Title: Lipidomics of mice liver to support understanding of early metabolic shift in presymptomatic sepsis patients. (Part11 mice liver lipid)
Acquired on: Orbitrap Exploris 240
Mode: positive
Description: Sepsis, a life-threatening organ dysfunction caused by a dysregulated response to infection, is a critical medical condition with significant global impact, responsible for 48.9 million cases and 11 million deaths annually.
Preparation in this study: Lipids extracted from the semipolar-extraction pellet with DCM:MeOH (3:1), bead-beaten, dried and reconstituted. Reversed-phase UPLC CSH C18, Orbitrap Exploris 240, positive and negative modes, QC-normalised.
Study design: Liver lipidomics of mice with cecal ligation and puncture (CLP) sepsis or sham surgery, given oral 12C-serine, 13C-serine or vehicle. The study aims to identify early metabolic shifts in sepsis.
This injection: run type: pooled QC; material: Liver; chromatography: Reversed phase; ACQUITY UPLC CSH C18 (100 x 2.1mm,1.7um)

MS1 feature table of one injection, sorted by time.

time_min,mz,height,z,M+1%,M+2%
7.29,1183.300,1.4e6,2,99,-
7.30,792.518,2.0e6,2,82,-
7.30,863.290,1.6e6,-,-,-
7.30,410.761,1.3e6,-,-,-
7.30,866.525,1.3e6,-,-,-
7.31,802.042,1.8e6,-,-,-
7.31,788.513,1.0e6,-,-,-
7.31,227.450,7.9e5,-,-,-
7.32,794.059,1.8e6,-,-,-
7.32,818.569,9.5e5,-,-,-
7.33,837.612,1.7e6,-,-,-
7.34,796.584,1.3e6,-,-,-
7.34,805.050,9.9e5,-,-,-
7.34,864.286,8.0e5,-,-,-
7.35,872.539,8.0e5,-,-,-
7.35,803.476,3.8e5,-,-,-
7.36,748.527,6.7e5,-,-,-
7.36,867.524,6.1e5,-,-,-
7.36,819.575,5.6e5,-,-,-
7.36,828.553,5.5e5,-,-,-
7.36,756.554,4.9e5,-,-,-
7.36,1219.332,4.6e5,-,-,-
7.36,705.211,3.7e5,-,-,-
7.37,985.237,3.6e5,-,-,-
7.38,938.531,5.5e5,-,-,-
7.38,966.530,5.4e5,-,-,-
7.38,371.240,4.5e5,-,-,-
7.38,1000.268,4.0e5,-,-,-
7.38,986.221,3.9e5,-,-,-
7.38,630.192,3.2e5,-,-,-
7.39,898.552,4.1e5,-,-,-
7.39,818.061,4.0e5,-,-,-
7.40,964.546,4.4e5,-,-,-
7.42,300.145,3.9e5,-,-,-
7.42,878.286,3.2e5,-,-,-
7.43,893.543,4.5e5,-,-,-
7.43,992.541,3.8e5,-,-,-
7.44,789.233,8.3e5,-,-,-
7.44,809.667,5.9e5,-,-,-
7.44,907.314,4.1e5,-,-,-
7.45,355.070,3.0e5,-,-,-
7.46,873.160,2.8e6,1,77,73
7.46,846.540,2.7e6,1,56,44
7.46,790.232,8.5e5,-,-,-
7.46,536.504,7.8e5,-,-,-
7.47,857.184,3.2e6,1,83,75
7.47,705.591,3.1e6,1,64,-
7.47,878.243,1.9e6,-,-,-
7.47,879.243,1.7e6,-,-,-
7.47,864.230,1.3e6,-,-,-
7.47,866.233,1.2e6,1,52,44
7.47,788.233,1.1e6,-,-,-
7.47,834.219,9.0e5,1,82,-
7.47,828.489,7.7e5,-,-,-
7.47,863.564,6.7e5,-,-,-
7.47,629.196,4.3e5,-,-,-
7.48,880.590,2.2e6,-,-,-
7.48,766.563,1.9e6,1,60,-
7.48,840.199,1.1e6,-,-,-
7.48,801.161,8.5e5,-,-,-
7.49,749.534,6.3e5,-,-,-
7.50,815.554,1.5e6,-,-,-
7.50,577.518,1.4e6,-,-,-
7.51,839.196,2.3e6,-,-,-
7.52,1183.322,1.0e6,-,-,-
7.54,814.550,2.7e6,-,-,-
7.55,831.654,1.2e6,-,-,-
7.57,1156.321,4.2e6,-,-,-
7.57,770.564,2.8e6,-,-,-
7.57,1157.829,2.4e6,-,-,-
7.57,760.665,2.3e6,-,-,-
7.57,1199.809,1.8e6,-,-,-
7.57,843.523,1.7e6,-,-,-
7.57,1190.319,1.2e6,-,-,-
7.58,777.540,4.2e6,2,145,-
7.58,399.264,1.7e6,-,-,-
7.58,227.449,1.4e6,-,-,-
7.59,1159.337,2.9e6,2,74,-
7.59,787.036,1.1e6,-,-,-
7.59,1165.311,1.1e6,2,170,-
7.60,1148.336,4.0e6,2,176,-
7.60,790.576,2.2e6,-,-,-
7.61,1157.323,3.1e6,1,35,-
7.61,398.762,2.9e6,-,-,-
7.61,1160.337,2.7e6,-,-,-
7.61,778.547,2.6e6,2,56,-
7.61,1199.310,1.9e6,-,-,-
7.61,758.222,1.4e6,-,-,-
7.62,842.522,3.8e6,-,-,-
7.62,811.539,1.6e6,2,99,-
7.62,1183.831,1.4e6,-,-,-
7.62,686.180,9.9e5,-,-,-
7.62,747.187,7.5e5,-,-,-
7.63,1182.333,2.2e6,2,89,-
7.63,781.056,2.2e6,-,-,-
7.63,848.542,1.6e6,-,-,-
7.63,1206.823,1.1e6,-,-,-
7.64,1190.824,1.4e6,-,-,-
7.64,1200.308,1.3e6,2,85,-
7.64,690.509,1.1e6,-,-,-
7.64,803.249,9.7e5,-,-,-
7.65,745.259,1.6e6,-,-,-
7.67,818.277,3.1e6,1,73,71
7.67,797.161,2.0e6,1,72,61
7.67,746.192,1.3e6,-,-,-
7.67,746.256,1.3e6,-,-,-
7.67,914.528,1.1e6,1,62,-
7.67,1161.341,8.3e5,2,74,-
7.67,832.298,6.3e5,1,72,-
7.68,781.187,2.0e6,1,62,55
7.68,846.538,5.1e5,-,-,-
7.69,808.255,1.1e6,-,-,-
7.69,768.553,5.7e5,-,-,-
7.70,910.217,4.4e5,-,-,-
7.71,942.528,8.0e5,1,51,-
7.72,224.128,1.2e6,-,-,-
7.72,865.531,7.3e5,-,-,-
7.73,794.061,6.1e5,-,-,-
7.73,1195.341,4.2e5,-,-,-
7.74,717.589,6.3e5,-,-,-
7.74,791.054,4.7e5,-,-,-
7.74,936.525,4.0e5,-,-,-
7.74,1076.286,3.9e5,-,-,-
7.74,468.389,3.6e5,-,-,-
7.75,788.545,7.0e5,-,-,-
7.75,830.566,6.8e5,1,64,-
7.75,1000.272,5.1e5,-,-,-
7.75,389.397,3.4e5,-,-,-
7.75,1208.845,3.1e5,-,-,-
7.76,874.556,1.1e6,-,-,-
7.76,783.068,4.5e5,-,-,-
7.76,670.243,3.1e5,-,-,-
7.77,687.218,1.7e6,-,-,-
7.77,742.280,9.5e5,-,-,-
7.77,743.280,8.8e5,-,-,-
7.77,868.538,7.8e5,1,68,-
7.77,874.161,4.7e5,-,-,-
7.77,1075.290,4.3e5,-,-,-
7.79,940.545,9.0e5,-,-,-
7.79,816.592,4.2e5,-,-,-
7.79,721.164,4.0e5,-,-,-
7.79,555.176,3.3e5,-,-,-
7.80,788.597,2.4e6,1,19,-
7.80,842.566,7.9e5,-,-,-
7.80,825.547,4.9e5,-,-,-
7.80,875.559,4.9e5,-,-,-
7.80,787.642,3.7e5,-,-,-
7.80,630.195,3.6e5,-,-,-
7.80,825.478,3.1e5,-,-,-
7.80,754.543,2.9e5,-,-,-
7.81,763.508,2.3e6,-,-,-
7.81,593.159,1.3e6,1,57,45
7.81,688.215,1.2e6,1,47,-
7.81,894.275,9.0e5,-,-,-
7.81,807.067,8.8e5,-,-,-
7.81,857.228,5.2e5,-,-,-
7.81,804.062,5.1e5,-,-,-
7.81,875.157,4.6e5,-,-,-
7.81,446.121,4.3e5,-,-,-
7.81,742.572,4.0e5,-,-,-
7.81,806.617,4.0e5,-,-,-
7.81,373.099,3.3e5,-,-,-
7.81,847.455,3.2e5,-,-,-
7.81,526.432,3.0e5,-,-,-
7.82,880.261,2.8e6,1,87,-
7.82,816.552,1.2e6,1,52,-
7.82,883.262,1.0e6,1,42,-
7.82,779.478,6.9e5,-,-,-
7.82,714.249,6.5e5,-,-,-
7.82,856.584,6.2e5,-,-,-
7.82,896.275,6.2e5,-,-,-
7.82,756.549,3.0e5,-,-,-
7.83,908.294,1.5e6,1,86,74
7.83,782.030,1.0e6,-,-,-
7.83,795.573,8.6e5,2,80,-
7.83,914.193,7.6e5,-,-,-
7.83,913.198,7.3e5,-,-,-
7.83,912.199,7.2e5,-,-,-
7.83,837.201,5.7e5,-,-,-
7.83,857.673,5.3e5,2,84,-
7.83,891.545,5.3e5,-,-,-
7.83,872.555,4.5e5,-,-,-
7.83,1498.081,4.4e5,-,-,-
7.83,787.546,3.9e5,-,-,-
7.83,842.638,3.8e5,-,-,-
7.83,1151.791,3.5e5,-,-,-
7.84,1480.038,3.4e6,1,101,52
7.84,824.548,1.1e6,-,-,-
7.84,813.610,9.8e5,1,52,-
7.84,628.193,9.2e5,-,-,-
7.84,895.275,6.8e5,-,-,-
7.84,836.197,6.4e5,-,-,-
7.84,838.197,6.0e5,-,-,-
7.84,817.196,5.6e5,-,-,-
7.84,988.215,5.4e5,-,-,-
7.84,759.999,4.0e5,-,-,-
7.85,762.504,4.5e6,-,-,-
7.85,855.230,2.4e6,1,47,-
7.85,882.259,1.7e6,-,-,-
7.85,778.472,1.3e6,-,-,-
7.85,824.472,7.3e5,-,-,-
7.85,986.221,6.8e5,-,-,-
7.85,846.457,5.7e5,-,-,-
7.85,857.186,5.3e5,1,85,72
7.85,599.504,5.3e5,1,43,-
7.85,873.162,5.3e5,-,-,-
7.85,222.113,2.8e5,-,-,-
7.86,818.193,5.7e5,-,-,-
7.87,430.380,6.4e5,-,-,-
7.87,580.494,3.4e5,-,-,-
7.88,720.553,2.3e6,1,34,9
7.88,716.523,7.7e5,-,-,-
7.88,968.541,5.9e5,-,-,-
7.88,941.547,4.6e5,-,-,-
7.89,987.221,5.3e5,-,-,-
7.89,371.240,5.2e5,-,-,-
7.90,794.568,6.4e5,-,-,-
7.93,761.201,1.7e6,1,65,-
7.94,846.600,8.2e5,-,-,-
7.95,792.590,1.9e6,-,-,-
7.96,301.058,8.6e5,-,-,-
7.97,938.286,3.5e6,-,-,-
7.97,933.267,2.3e6,-,-,-
7.97,894.231,2.0e6,-,-,-
7.97,941.284,1.4e6,-,-,-
7.98,445.120,2.4e6,-,-,-
7.98,225.043,2.4e6,-,-,-
7.98,360.029,2.2e6,-,-,-
7.98,231.571,1.5e6,-,-,-
7.98,1164.136,1.3e6,1,101,-
7.98,266.999,1.2e6,-,-,-
7.99,909.246,2.1e6,1,73,-
7.99,835.224,1.8e6,-,-,-
7.99,793.592,1.7e6,-,-,-
7.99,1221.203,1.7e6,1,73,-
7.99,1220.201,1.3e6,-,-,-
7.99,519.139,1.2e6,-,-,-
8.00,951.283,4.2e6,-,-,-
8.00,371.101,4.2e6,1,27,-
8.00,285.010,3.9e6,-,-,-
8.00,655.122,2.1e6,-,-,-
8.00,975.281,1.9e6,1,68,-
8.00,906.313,1.6e6,-,-,-
8.00,231.064,1.5e6,-,-,-
8.00,907.315,1.5e6,-,-,-
8.00,231.314,1.4e6,-,-,-
8.00,231.563,1.3e6,-,-,-
8.01,268.978,4.2e6,-,-,-
8.01,878.284,3.0e6,1,73,-
8.01,429.089,2.5e6,1,43,-
8.01,950.284,2.5e6,-,-,-
8.01,939.287,2.4e6,1,83,-
8.01,231.321,1.9e6,-,-,-
8.01,361.026,1.4e6,-,-,-
8.01,281.051,1.2e6,-,-,-
8.01,341.018,1.1e6,-,-,-
8.02,965.297,3.5e6,-,-,-
8.02,654.125,3.0e6,-,-,-
8.02,231.071,2.8e6,-,-,-
8.02,356.070,2.5e6,-,-,-
8.02,308.026,2.3e6,-,-,-
8.02,357.067,1.9e6,-,-,-
8.02,789.523,1.5e6,-,-,-
8.02,231.820,1.3e6,-,-,-
8.02,248.059,1.2e6,-,-,-
8.02,227.449,1.2e6,-,-,-
8.02,231.442,1.1e6,-,-,-
8.03,893.228,3.6e6,1,24,-
8.03,926.077,2.0e6,-,-,-
8.03,925.079,1.9e6,-,-,-
8.03,227.022,1.5e6,-,-,-
8.05,892.292,1.3e6,-,-,-
8.05,231.814,9.5e5,-,-,-
8.06,788.519,3.4e6,-,-,-
8.06,834.224,3.3e6,-,-,-
8.06,833.224,2.5e6,-,-,-
8.06,836.222,1.4e6,-,-,-
8.07,906.606,1.9e6,1,43,-
8.07,832.581,1.0e6,-,-,-
8.07,446.121,9.7e5,-,-,-
8.07,804.488,7.5e5,-,-,-
8.08,653.124,3.6e6,-,-,-
8.09,745.259,5.1e5,-,-,-
8.10,866.245,1.3e6,1,64,-
8.10,744.259,5.2e5,-,-,-
8.12,822.457,5.4e5,-,-,-
8.13,752.608,2.6e6,-,-,-
8.13,747.152,1.6e6,1,45,-
8.13,835.605,1.5e6,1,55,-
8.13,775.595,1.3e6,-,-,-
8.13,702.213,8.0e5,-,-,-
8.13,922.308,6.3e5,1,81,-
8.13,813.610,5.9e5,-,-,-
8.13,761.579,5.8e5,-,-,-
8.13,833.586,5.6e5,-,-,-
8.14,745.151,2.2e6,-,-,-
8.14,1482.056,8.3e5,1,114,-
8.14,1434.045,6.0e5,-,-,-
8.14,596.224,3.6e5,-,-,-
8.15,878.241,1.5e6,-,-,-
8.15,789.611,8.0e5,1,59,-
8.15,868.244,6.8e5,-,-,-
8.15,1225.198,4.4e5,-,-,-
8.16,879.242,1.8e6,-,-,-
8.16,758.615,3.0e5,-,-,-
8.17,818.606,2.2e6,1,52,-
8.17,1432.038,1.2e6,1,96,-
8.17,788.596,9.0e5,-,-,-
8.17,830.566,8.2e5,-,-,-
8.17,790.535,7.5e5,-,-,-
8.17,735.497,6.2e5,-,-,-
8.17,1195.168,4.7e5,-,-,-
8.17,413.801,4.6e5,-,-,-
8.19,766.575,4.3e6,1,55,16
8.19,738.505,2.8e6,1,52,-
8.19,1164.137,2.3e6,1,106,-
8.19,792.551,1.4e6,1,52,-
8.19,1220.198,1.0e6,1,103,-
8.19,730.541,9.4e5,1,50,38
8.19,628.194,8.3e5,-,-,-
8.19,800.474,6.4e5,-,-,-
8.20,822.540,1.7e6,1,54,22
8.20,754.473,7.0e5,-,-,-
8.20,750.534,5.2e5,-,-,-
8.20,760.485,5.2e5,1,72,-
8.20,304.300,3.2e5,-,-,-
8.20,1208.183,3.2e5,-,-,-
8.21,874.556,3.7e5,-,-,-
8.21,968.541,3.6e5,-,-,-
8.21,736.499,3.2e5,-,-,-
8.22,1223.198,8.5e5,1,75,-
8.22,751.470,5.8e5,1,59,-
8.22,940.544,4.2e5,1,39,-
8.22,941.285,3.9e5,-,-,-
8.22,1196.166,3.4e5,1,70,-
8.22,770.569,2.9e5,-,-,-
8.23,1192.168,8.4e5,1,86,100
8.23,987.220,7.3e5,1,92,-
8.23,868.538,4.8e5,-,-,-
8.23,1132.201,4.1e5,-,-,-
8.24,802.246,4.0e5,-,-,-
8.25,741.195,4.4e6,1,71,54
8.25,748.528,3.8e6,1,49,-
8.25,818.278,2.0e6,1,81,58
8.25,1104.171,1.6e6,1,106,-
8.25,781.187,7.8e5,1,77,75
8.25,1162.233,5.7e5,1,60,-
8.25,1161.234,4.5e5,-,-,-
8.25,722.272,2.9e5,-,-,-
8.25,990.214,2.9e5,-,-,-
8.26,1133.201,4.5e5,1,106,70
8.26,1160.232,3.4e5,-,-,-
8.27,967.284,4.5e5,-,-,-
8.27,985.236,4.3e5,-,-,-
8.27,1016.245,2.8e5,-,-,-
8.28,797.162,9.5e5,1,61,54
8.28,986.220,8.4e5,-,-,-
8.28,832.294,5.9e5,1,74,71
8.28,984.236,4.0e5,-,-,-
8.29,910.218,4.1e6,1,87,78
8.29,546.485,4.2e5,1,48,-
8.31,506.493,4.6e5,1,47,-
8.31,966.282,4.2e5,-,-,-
8.31,989.214,3.5e5,-,-,-
8.32,524.504,7.1e5,-,-,-
8.32,918.606,2.9e5,1,56,-
8.33,728.266,5.7e5,1,61,50
8.33,1014.249,3.1e5,-,-,-
8.33,943.229,3.0e5,1,52,-
8.33,860.616,2.8e5,-,-,-
8.34,968.266,5.1e5,1,75,71
8.36,792.592,4.9e5,1,59,-
8.38,940.228,6.0e5,1,90,72
8.39,778.538,2.4e6,1,52,-
8.39,634.541,9.4e5,1,38,14
8.39,684.557,7.4e5,1,44,14
8.39,864.230,7.0e5,1,77,78
8.40,661.480,1.2e6,1,45,11
8.40,677.454,1.1e6,1,45,15
8.40,656.525,1.0e6,1,48,10
8.40,793.554,4.9e5,-,-,-
8.40,813.610,4.8e5,-,-,-
8.41,611.465,2.0e6,1,39,8
8.41,627.439,1.9e6,1,40,14
8.41,606.510,1.6e6,1,42,9
8.41,836.197,1.0e6,1,75,54
8.41,826.490,5.5e5,1,45,21
8.41,794.562,4.2e5,1,39,-
8.41,648.557,3.0e5,-,-,-
8.43,818.566,5.6e5,1,60,20
8.43,786.503,4.8e5,1,45,-
8.43,833.586,4.3e5,-,-,-
8.43,780.490,3.3e5,1,42,-
8.43,815.629,3.0e5,1,69,-
8.43,1484.069,2.9e5,1,90,42
8.44,764.520,2.2e6,1,44,-
8.44,371.240,5.4e5,-,-,-
8.44,848.472,4.4e5,1,48,-
8.44,703.213,4.3e5,-,-,-
8.45,283.206,5.3e5,1,23,-
